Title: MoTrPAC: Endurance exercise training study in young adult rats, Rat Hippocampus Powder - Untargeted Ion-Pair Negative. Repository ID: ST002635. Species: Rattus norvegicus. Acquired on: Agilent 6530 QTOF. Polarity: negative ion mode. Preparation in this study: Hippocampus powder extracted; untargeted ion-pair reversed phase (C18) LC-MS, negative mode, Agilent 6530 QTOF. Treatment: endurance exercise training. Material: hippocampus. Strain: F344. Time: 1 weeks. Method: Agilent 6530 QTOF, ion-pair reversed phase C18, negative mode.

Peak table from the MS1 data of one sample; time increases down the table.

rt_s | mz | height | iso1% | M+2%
117 | 381.010 | 1.6e3 | - | -
117 | 562.988 | 1.5e3 | - | -
117 | 474.968 | 1.4e3 | - | -
117 | 572.957 | 1.1e3 | - | -
117 | 482.985 | 9.0e2 | - | -
118 | 641.983 | 1.1e3 | - | -
118 | 505.002 | 1.1e3 | - | -
118 | 634.901 | 9.3e2 | - | -
119 | 135.032 | 3.5e3 | - | -
119 | 463.013 | 2.0e3 | - | -
119 | 456.998 | 1.4e3 | - | -
119 | 656.952 | 1.3e3 | - | -
119 | 498.979 | 1.2e3 | - | -
119 | 590.948 | 1.1e3 | - | -
119 | 492.955 | 8.9e2 | - | -
119 | 510.935 | 8.9e2 | - | -
120 | 414.978 | 1.2e3 | - | -
120 | 494.995 | 1.1e3 | - | -
121 | 496.976 | 1.7e3 | - | -
121 | 754.941 | 1.2e3 | - | -
121 | 592.938 | 1.2e3 | - | -
122 | 479.009 | 2.4e3 | - | -
122 | 574.952 | 1.6e3 | - | -
122 | 533.041 | 1.2e3 | - | -
122 | 321.020 | 1.1e3 | - | -
122 | 692.916 | 9.6e2 | - | -
123 | 539.007 | 1.6e3 | - | -
123 | 293.052 | 1.5e3 | - | -
123 | 220.009 | 1.1e3 | - | -
123 | 566.977 | 1.1e3 | - | -
123 | 451.038 | 1.1e3 | - | -
124 | 397.006 | 2.9e3 | - | -
124 | 638.972 | 2.1e3 | - | -
124 | 654.963 | 1.3e3 | - | -
124 | 473.018 | 1.2e3 | - | -
124 | 490.963 | 1.2e3 | - | -
124 | 472.988 | 1.0e3 | - | -
124 | 403.021 | 9.9e2 | - | -
124 | 533.011 | 9.8e2 | - | -
125 | 234.957 | 1.5e3 | - | -
125 | 561.004 | 1.2e3 | - | -
125 | 1033.986 | 1.1e3 | - | -
125 | 620.996 | 1.1e3 | - | -
126 | 480.985 | 2.1e3 | - | -
126 | 545.013 | 1.5e3 | - | -
126 | 374.992 | 1.0e3 | - | -
127 | 680.962 | 9.0e2 | - | -
128 | 524.044 | 1.1e3 | - | -
129 | 1062.012 | 8.8e2 | - | -
131 | 491.133 | 2.1e3 | - | -
131 | 333.143 | 1.4e3 | - | -
131 | 459.115 | 1.3e3 | - | -
131 | 236.004 | 1.2e3 | - | -
131 | 698.099 | 1.1e3 | - | -
132 | 180.067 | 3.5e3 | - | -
132 | 409.129 | 1.6e3 | - | -
132 | 250.952 | 1.5e3 | - | -
132 | 497.152 | 1.0e3 | - | -
132 | 513.117 | 8.8e2 | - | -
133 | 530.186 | 1.4e3 | - | -
133 | 480.202 | 1.3e3 | - | -
133 | 562.205 | 1.3e3 | - | -
133 | 612.196 | 1.2e3 | - | -
133 | 486.220 | 1.2e3 | - | -
133 | 415.149 | 1.1e3 | - | -
134 | 1040.041 | 1.9e3 | - | -
134 | 59.015 | 9.5e2 | - | -
135 | 325.042 | 1.0e3 | - | -
136 | 376.098 | 1.2e3 | - | -
136 | 143.992 | 1.1e3 | - | -
137 | 540.107 | 1.3e3 | - | -
137 | 646.014 | 9.7e2 | - | -
137 | 548.043 | 9.2e2 | - | -
138 | 628.044 | 1.7e3 | - | -
139 | 452.084 | 2.2e3 | - | -
139 | 616.088 | 1.8e3 | - | -
139 | 634.066 | 1.2e3 | - | -
139 | 456.998 | 1.1e3 | - | -
139 | 547.148 | 1.1e3 | - | -
140 | 370.080 | 1.8e3 | - | -
140 | 424.136 | 1.7e3 | - | -
140 | 528.068 | 1.3e3 | - | -
140 | 687.159 | 1.2e3 | - | -
140 | 611.180 | 1.0e3 | - | -
141 | 529.176 | 2.6e3 | - | -
141 | 536.218 | 2.0e3 | - | -
141 | 605.159 | 1.9e3 | - | -
141 | 517.139 | 1.4e3 | - | -
141 | 453.191 | 1.3e3 | - | -
141 | 215.065 | 1.3e3 | - | -
141 | 781.113 | 1.3e3 | - | -
141 | 550.051 | 1.3e3 | - | -
141 | 681.144 | 9.7e2 | - | -
141 | 702.105 | 8.8e2 | - | -
142 | 643.174 | 2.8e3 | - | -
142 | 365.169 | 2.6e3 | - | -
142 | 212.091 | 2.2e3 | - | -
142 | 600.248 | 2.0e3 | - | -
142 | 623.132 | 1.9e3 | - | -
142 | 524.266 | 1.5e3 | - | -
142 | 288.077 | 1.4e3 | - | -
142 | 802.267 | 1.3e3 | - | -
142 | 543.127 | 1.1e3 | - | -
142 | 625.136 | 1.0e3 | - | -
142 | 711.154 | 8.7e2 | - | -
143 | 561.170 | 3.4e3 | 36 | 44
143 | 436.243 | 3.4e3 | - | -
143 | 518.246 | 3.3e3 | - | -
143 | 441.154 | 3.2e3 | - | -
143 | 430.224 | 3.2e3 | - | -
143 | 359.150 | 3.2e3 | - | -
143 | 594.230 | 3.0e3 | - | -
143 | 523.156 | 2.6e3 | - | -
143 | 671.324 | 2.4e3 | - | -
143 | 702.294 | 2.4e3 | - | -
143 | 397.142 | 2.2e3 | - | -
143 | 589.320 | 2.2e3 | - | -
143 | 564.182 | 2.1e3 | - | -
143 | 555.236 | 2.1e3 | - | -
143 | 714.245 | 1.9e3 | 51 | -
143 | 612.202 | 1.8e3 | - | -
143 | 490.097 | 1.8e3 | - | -
143 | 543.199 | 1.7e3 | - | -
143 | 649.192 | 1.7e3 | - | -
143 | 720.268 | 1.7e3 | - | -
143 | 442.260 | 1.7e3 | - | -
143 | 595.340 | 1.6e3 | - | -
143 | 599.143 | 1.6e3 | - | -
143 | 130.088 | 1.6e3 | - | -
143 | 558.163 | 1.6e3 | - | -
143 | 725.179 | 1.6e3 | - | -
143 | 699.115 | 1.5e3 | - | -
143 | 784.295 | 1.4e3 | - | -
143 | 617.112 | 1.4e3 | - | -
143 | 796.252 | 1.3e3 | - | -
143 | 530.198 | 1.3e3 | - | -
143 | 747.305 | 1.2e3 | - | -
143 | 618.222 | 1.2e3 | - | -
143 | 342.988 | 1.1e3 | - | -
143 | 454.216 | 1.1e3 | - | -
143 | 688.180 | 1.0e3 | - | -
143 | 588.210 | 9.9e2 | - | -
143 | 629.152 | 9.8e2 | - | -
143 | 464.037 | 9.6e2 | - | -
143 | 465.146 | 9.4e2 | - | -
143 | 388.053 | 9.2e2 | - | -
143 | 670.212 | 9.1e2 | - | -
144 | 447.173 | 3.6e3 | - | -
144 | 402.159 | 3.6e3 | - | -
144 | 512.227 | 2.6e3 | - | -
144 | 289.184 | 2.5e3 | - | -
144 | 696.275 | 2.4e3 | - | -
144 | 567.190 | 2.3e3 | - | -
144 | 676.233 | 1.9e3 | - | -
144 | 523.057 | 1.6e3 | - | -
144 | 878.254 | 1.5e3 | - | -
144 | 708.312 | 1.4e3 | - | -
144 | 700.225 | 1.4e3 | - | -
144 | 665.303 | 1.4e3 | - | -
144 | 718.257 | 1.3e3 | - | -
144 | 676.138 | 1.3e3 | - | -
144 | 683.275 | 1.2e3 | - | -
144 | 683.124 | 1.2e3 | - | -
144 | 418.127 | 1.1e3 | - | -
144 | 637.237 | 1.1e3 | - | -
144 | 776.208 | 1.1e3 | - | -
144 | 707.205 | 1.1e3 | - | -
144 | 492.092 | 1.1e3 | - | -
144 | 765.279 | 1.1e3 | - | -
144 | 601.267 | 9.9e2 | - | -
144 | 535.105 | 9.8e2 | - | -
145 | 625.201 | 3.7e3 | - | -
145 | 631.219 | 3.6e3 | - | -
145 | 541.128 | 2.2e3 | - | -
145 | 647.183 | 2.1e3 | - | -
145 | 470.057 | 1.9e3 | - | -
145 | 536.059 | 1.8e3 | - | -
145 | 645.169 | 1.7e3 | - | -
145 | 459.125 | 1.7e3 | - | -
145 | 665.159 | 1.6e3 | - | -
145 | 694.204 | 1.6e3 | - | -
145 | 701.096 | 1.5e3 | - | -
145 | 132.924 | 1.3e3 | - | -
145 | 124.008 | 1.3e3 | - | -
145 | 500.124 | 1.3e3 | - | -
145 | 682.253 | 1.3e3 | - | -
145 | 110.025 | 1.3e3 | - | -
145 | 778.277 | 1.1e3 | - | -
145 | 807.177 | 1.0e3 | - | -
145 | 640.163 | 1.0e3 | - | -
146 | 478.143 | 3.8e3 | 35 | -
146 | 554.127 | 3.1e3 | - | -
146 | 512.079 | 2.3e3 | - | -
146 | 662.190 | 1.6e3 | - | -
146 | 707.115 | 1.6e3 | - | -
146 | 416.017 | 1.2e3 | - | -
146 | 713.223 | 1.2e3 | - | -
146 | 744.191 | 1.1e3 | - | -
146 | 432.072 | 1.1e3 | - | -
146 | 689.134 | 1.1e3 | - | -
